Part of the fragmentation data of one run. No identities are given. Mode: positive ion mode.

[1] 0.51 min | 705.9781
# +++ (over 33%)
644.0080
# ++ (8 to 33%)
645.0301 350.9495 601.9933 541.0109 644.0643 125.0297 602.0279 163.9620
# + (up to 8%)
84.9588 266.9258 329.9552 633.0688 435.9860

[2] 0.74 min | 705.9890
# +++ (over 33%)
644.0109
# ++ (8 to 33%)
602.0137
# + (up to 8%)
518.0083 644.7028 645.0263 210.9112 622.0266 81.0356 639.9567 687.0098 347.8643 165.9382 460.7834 83.0216

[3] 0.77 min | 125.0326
# +++ (over 33%)
84.9601
# ++ (8 to 33%)
102.9696

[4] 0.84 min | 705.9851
# +++ (over 33%)
644.0045 602.0419
# ++ (8 to 33%)
645.0224 276.8415 657.0023 394.2655 503.3130 622.0820 266.9310 518.0062 604.0255 297.8943 435.9680 458.9246

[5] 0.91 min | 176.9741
# +++ (over 33%)
157.1103 125.9626 124.9652 167.0262 143.0329 149.0112 119.0481 84.9605 130.9968 158.0049 91.0570 148.0156 146.9582 131.0490

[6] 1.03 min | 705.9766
# +++ (over 33%)
644.0074 705.9780
# ++ (8 to 33%)
602.0246 645.0135
# + (up to 8%)
582.0109 518.0209 627.4526 571.9551 86.0980 589.0342 212.8871 590.8074 592.6352 552.0220

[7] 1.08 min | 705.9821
# +++ (over 33%)
644.0149 705.9789
# ++ (8 to 33%)
602.0150 646.0055 583.0123 602.0527
# + (up to 8%)
645.0041 316.9419 453.1390 586.3441 223.8984 703.9763 559.9310 332.9239

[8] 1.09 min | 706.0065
# +++ (over 33%)
644.0085 602.0182
# ++ (8 to 33%)
645.0126 685.9790 562.0071 603.0309 393.9651 622.0644 174.8721 332.9290 350.9348 341.2590 644.9694 451.0521

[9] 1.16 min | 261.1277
# +++ (over 33%)
261.1284
# ++ (8 to 33%)
216.8797 248.1637 240.0218 255.8969 207.2053 229.0942 237.8661 165.0081 234.9037 107.0705
# + (up to 8%)
241.9236 235.0711 199.0398

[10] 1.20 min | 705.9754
# +++ (over 33%)
644.0123 705.9745
# ++ (8 to 33%)
602.0190 645.0064 84.9623 314.7451 617.9626 497.9623 539.9900 582.0124 352.0081 622.0264 703.9784 646.0274

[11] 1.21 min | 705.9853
# +++ (over 33%)
644.0092 705.9816
# ++ (8 to 33%)
582.0220 414.9875 371.9651 642.8091 617.9552 335.0536 501.3460 564.7711 678.9929
# + (up to 8%)
84.0801 602.0314 594.8473

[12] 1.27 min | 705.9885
# +++ (over 33%)
644.0120 705.9784 645.0159
# ++ (8 to 33%)
602.0167
# + (up to 8%)
494.3102 622.0283 520.0011 478.9882 461.9848 622.2357 531.5867 84.9596 439.2588 551.9866

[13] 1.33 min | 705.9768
# +++ (over 33%)
644.0125 705.9811
# ++ (8 to 33%)
645.0135 518.0058 622.0272 646.8292 602.0245 643.9410
# + (up to 8%)
646.0144 659.9871 703.9724 84.9593 582.0234 692.1131

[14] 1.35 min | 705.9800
# +++ (over 33%)
644.0105 705.9838
# ++ (8 to 33%)
602.0255 645.0150
# + (up to 8%)
333.9293 685.9910 643.9163 622.0392 123.9946 398.4779 246.9249 639.6381 374.8417 496.6765

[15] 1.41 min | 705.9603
# +++ (over 33%)
644.0118
# ++ (8 to 33%)
602.0066 645.0102 371.9715 125.9928 643.9335 275.8124
# + (up to 8%)
247.9628 623.0432 475.9920 119.0876 455.9724 538.0157 303.1440

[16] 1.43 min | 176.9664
# +++ (over 33%)
149.0091 84.9574 158.9705 119.0475 141.0919 166.9902 114.9687 125.0009 101.0975 118.0347 152.9518 91.9846 132.1068 135.9432

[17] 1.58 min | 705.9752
# +++ (over 33%)
644.0122 705.9839 602.0178 645.0100
# ++ (8 to 33%)
643.9602 698.1765 582.0381 518.0099 84.9606 290.1778 603.0280
# + (up to 8%)
521.9749 685.9911 83.0193

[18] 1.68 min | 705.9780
# +++ (over 33%)
644.0095 705.9822
# ++ (8 to 33%)
645.0174 602.0265
# + (up to 8%)
228.9740 412.7726 245.9310 474.9533 565.8229 623.0381 288.9062 349.9739 574.3986 578.5388

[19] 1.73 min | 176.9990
# +++ (over 33%)
84.9626 119.0470 166.9818 159.9674 161.0732 124.9995 102.9704 114.9841 159.9438 152.9549
# ++ (8 to 33%)
158.9653

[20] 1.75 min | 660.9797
# +++ (over 33%)
660.9778 444.8574 420.2787 589.9800 653.7607 346.8322 319.8803 440.8688 467.0298 216.8772 539.6968 480.7845 408.9144 553.9806

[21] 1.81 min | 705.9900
# +++ (over 33%)
644.0114
# ++ (8 to 33%)
645.0042 602.0316 601.9872
# + (up to 8%)
373.9655 574.1676 596.6810 605.6135 409.1047 543.1356 393.2749 582.0314 645.7088 82.9434

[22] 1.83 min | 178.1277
# +++ (over 33%)
119.0496 84.9574 170.9955 131.0077 132.0110 141.9600 159.9558 151.0098
# ++ (8 to 33%)
118.0850 135.9468 112.9661 143.1059 130.9624 134.0636

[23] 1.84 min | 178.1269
# +++ (over 33%)
84.9598 119.0485 130.9639
# ++ (8 to 33%)
168.9678 100.9577 114.9778 161.0129 168.9177 149.0123 128.9499 131.0055 103.0351 118.9434 168.0284

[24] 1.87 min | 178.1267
# +++ (over 33%)
178.1239
# ++ (8 to 33%)
119.0451 149.0126
# + (up to 8%)
114.9711 112.9883 130.0799 148.9772 159.9724 135.9439 161.9678 159.0785

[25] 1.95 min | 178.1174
# +++ (over 33%)
158.9632 126.1366 84.9601 134.9555 128.9462 164.9893 154.9422 117.9271 150.0041 159.0774 137.0601 117.9416 119.0470

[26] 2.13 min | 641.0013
# +++ (over 33%)
602.0129
# ++ (8 to 33%)
287.0500 575.9546 604.0396 288.9410 350.9330 385.3379 445.8679 541.9202 156.9294 414.7350 603.5558 623.0144 577.2441

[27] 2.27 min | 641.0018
# +++ (over 33%)
641.0018
# ++ (8 to 33%)
630.3118 588.3754 602.0141 518.0335 373.9625 212.9186 291.8259 573.8998 411.0514 435.9049 415.8824 573.3329 300.8893

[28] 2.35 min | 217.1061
# +++ (over 33%)
217.1023
# ++ (8 to 33%)
128.9857 201.0968
# + (up to 8%)
193.9455 177.9571 194.9463 199.1004 212.9455 174.9432 149.0128

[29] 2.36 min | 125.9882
# +++ (over 33%)
84.9599
# ++ (8 to 33%)
102.9670

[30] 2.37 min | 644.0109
# +++ (over 33%)
644.0134
# ++ (8 to 33%)
602.0172 622.0284 641.0008
# + (up to 8%)
603.0375 602.0672 246.9928 570.4971 480.8509 202.0440 408.9086 459.9892 518.0073 625.2318

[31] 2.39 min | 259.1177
# +++ (over 33%)
234.9494 231.0966 233.0395 193.9506 205.0076 168.0625 207.0618 207.0391
# ++ (8 to 33%)
252.9200

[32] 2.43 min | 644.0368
# +++ (over 33%)
641.0036 642.0143 619.9850 602.0319
# ++ (8 to 33%)
270.1434 629.4763 580.8021 444.9768 220.8337 336.8911 303.7964 622.0418 641.9772 384.6942

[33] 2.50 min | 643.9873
# +++ (over 33%)
641.0052 602.0341 641.5071 604.0603
# ++ (8 to 33%)
290.0026 542.7264 483.5535 563.1580 473.0014 516.1105 479.9615 538.0019 252.0397 540.0190

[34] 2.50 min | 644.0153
# +++ (over 33%)
644.0070
# ++ (8 to 33%)
641.0037
# + (up to 8%)
414.0395 602.0327 521.0018 603.0236 401.8245 274.9336 452.0420 642.0126 466.8094 290.9940 171.9382 178.9355

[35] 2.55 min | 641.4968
# +++ (over 33%)
602.0255 244.9859 361.4255 487.8702 601.9928 463.7275 346.9598 147.9585 457.9821 351.9644 596.7668 117.0706 579.9186 417.8489

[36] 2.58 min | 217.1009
# +++ (over 33%)
217.1042
# ++ (8 to 33%)
212.9935 199.1408 151.9513 194.9402
# + (up to 8%)
84.9619 148.9758 159.0125 143.0160 159.0832 182.9384 191.9925 177.0199 182.1200

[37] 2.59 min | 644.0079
# +++ (over 33%)
644.0090
# ++ (8 to 33%)
602.0252 641.0030 641.5225
# + (up to 8%)
590.4587 523.3512 641.4807 296.9423 212.9227 619.7599 287.9515 640.0170 392.0203 626.1193

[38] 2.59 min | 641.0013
# +++ (over 33%)
641.0082 602.0287
# ++ (8 to 33%)
501.4658 631.0237 594.0070 249.0491 581.4299 518.0035 501.4100 602.8828 413.9644 331.2167 371.9790 250.9084

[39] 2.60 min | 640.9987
# +++ (over 33%)
641.0008
# ++ (8 to 33%)
602.0112 401.9054 624.2149 153.0585 274.8527 244.0190 318.9904 477.9902 575.9340 589.9691
# + (up to 8%)
238.8840 422.0497 280.9024

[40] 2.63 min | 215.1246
# +++ (over 33%)
215.1261
# ++ (8 to 33%)
149.0441 168.0624
# + (up to 8%)
81.0692 201.9846 168.0778 174.9527 162.0096 181.1573 197.0001 153.1273 197.1194

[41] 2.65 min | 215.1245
# +++ (over 33%)
215.1270
# ++ (8 to 33%)
117.0707 92.0520 188.9802 190.9639 194.0615 139.0744 175.9424
# + (up to 8%)
200.0717 96.0149 176.9425 87.0449 119.0784 128.1038

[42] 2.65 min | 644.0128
# +++ (over 33%)
644.0128
# ++ (8 to 33%)
641.0021 602.0146 582.0124 309.9675 535.5817 539.9951 583.0518 415.9716 273.0182 189.9417 277.8969 641.4976 451.1398

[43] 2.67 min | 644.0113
# +++ (over 33%)
644.0104
# ++ (8 to 33%)
640.9973
# + (up to 8%)
332.8871 564.7931 366.8781 242.8493 641.5029 563.6348 613.4810 369.2979 404.4333 405.9733 498.8695 602.0337

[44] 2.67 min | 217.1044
# +++ (over 33%)
217.1045
# ++ (8 to 33%)
194.9423 215.1234
# + (up to 8%)
177.0137 163.0759 171.9456 211.9918 102.0170 151.9361 214.0384 200.1657 176.8944 95.0440

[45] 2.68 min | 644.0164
# +++ (over 33%)
644.0115
# ++ (8 to 33%)
641.0078
# + (up to 8%)
574.9205 539.9963 207.9514 602.0290 517.9954 255.9764 541.9919 641.5078 270.9713 473.5688 603.0216 636.9969

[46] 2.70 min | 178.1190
# +++ (over 33%)
178.1228
# ++ (8 to 33%)
119.0481
# + (up to 8%)
127.9808 91.0509 138.0601 134.0035 149.0172 151.1384 158.9281 95.0185

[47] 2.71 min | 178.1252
# +++ (over 33%)
178.1242
# ++ (8 to 33%)
119.0464
# + (up to 8%)
113.0382 88.0769 158.9625 136.9297 128.9500 155.0311 84.9623 120.0481 149.0126

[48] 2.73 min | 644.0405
# +++ (over 33%)
602.0200 641.0078
# ++ (8 to 33%)
288.9311 296.7348 637.9977 542.8445 641.5009 480.5390 525.8561 204.9675 463.0395 481.8608 212.9189 265.8501

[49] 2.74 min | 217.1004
# +++ (over 33%)
217.1025
# ++ (8 to 33%)
174.9933 215.1316 168.0741 147.0503 162.9725
# + (up to 8%)
144.0010 194.9451 134.0136 179.0692 177.0052 178.0212 204.0016 175.9351

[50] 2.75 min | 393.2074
# +++ (over 33%)
393.2074
# ++ (8 to 33%)
358.0067 118.0862 293.8383
# + (up to 8%)
360.0124 348.9932 383.0270 167.9385 288.9866 236.0124 270.9866 362.9489 307.9490 329.1508

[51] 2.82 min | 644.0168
# +++ (over 33%)
644.0091
# ++ (8 to 33%)
641.0089
# + (up to 8%)
280.9969 359.1165 345.0397 467.1336 602.0147 582.0204 187.9830 393.4598 541.5666 561.4002 218.9744 248.9997

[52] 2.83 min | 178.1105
# +++ (over 33%)
119.0523
# ++ (8 to 33%)
112.9910 123.0328 161.0962 83.0851 120.0537 91.0508 156.9896 125.9559 159.0854

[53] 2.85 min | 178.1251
# +++ (over 33%)
178.1218
# ++ (8 to 33%)
119.0506
# + (up to 8%)
84.9608 91.0527 119.0152 136.9313 135.0767

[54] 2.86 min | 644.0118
# +++ (over 33%)
644.0088 602.0229
# ++ (8 to 33%)
641.0101 622.0345 576.7746 542.0020 144.9691
# + (up to 8%)
499.0619 563.4152 503.8637 641.5043 286.8654 296.1558 432.7535

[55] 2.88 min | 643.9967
# +++ (over 33%)
640.9984 602.0344
# ++ (8 to 33%)
573.0414 393.9052 427.3896 463.1129 358.9756 383.1749 618.9559 280.8993 487.7177 496.7754 208.9220 400.7347

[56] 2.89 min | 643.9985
# +++ (over 33%)
640.9927 602.0192 641.4974 204.9811 409.2610
# ++ (8 to 33%)
538.0212 264.9360 455.9194 477.7667 603.0406 328.0268 265.9583 553.0100 258.9403

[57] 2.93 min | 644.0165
# +++ (over 33%)
644.0098 641.0070
# ++ (8 to 33%)
602.0302 642.0007
# + (up to 8%)
327.9561 552.5035 173.0043 562.0058 632.1777 593.9988 244.9843 391.1271 501.9891 427.0963

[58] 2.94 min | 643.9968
# +++ (over 33%)
641.5081 641.0056 260.1537 505.4804 623.0549 226.9764 603.0327 622.0439 539.9263 602.0416 193.9627 428.0373
# ++ (8 to 33%)
564.0950 596.8605

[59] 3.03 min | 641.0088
# +++ (over 33%)
602.0352 641.0049 363.0036 309.7183 583.0294 554.5376 541.2160 320.2371 247.9069 560.9951
# ++ (8 to 33%)
254.9253 344.2222 399.9587 224.9836

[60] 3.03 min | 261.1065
# +++ (over 33%)
159.0110 84.9588 255.9201 126.1021 190.9441 258.8879 172.9760 127.8846 219.0963

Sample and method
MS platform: maXis
Study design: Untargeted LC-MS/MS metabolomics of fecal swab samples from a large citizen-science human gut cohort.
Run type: blank
Project: AmericanGut3K dataset
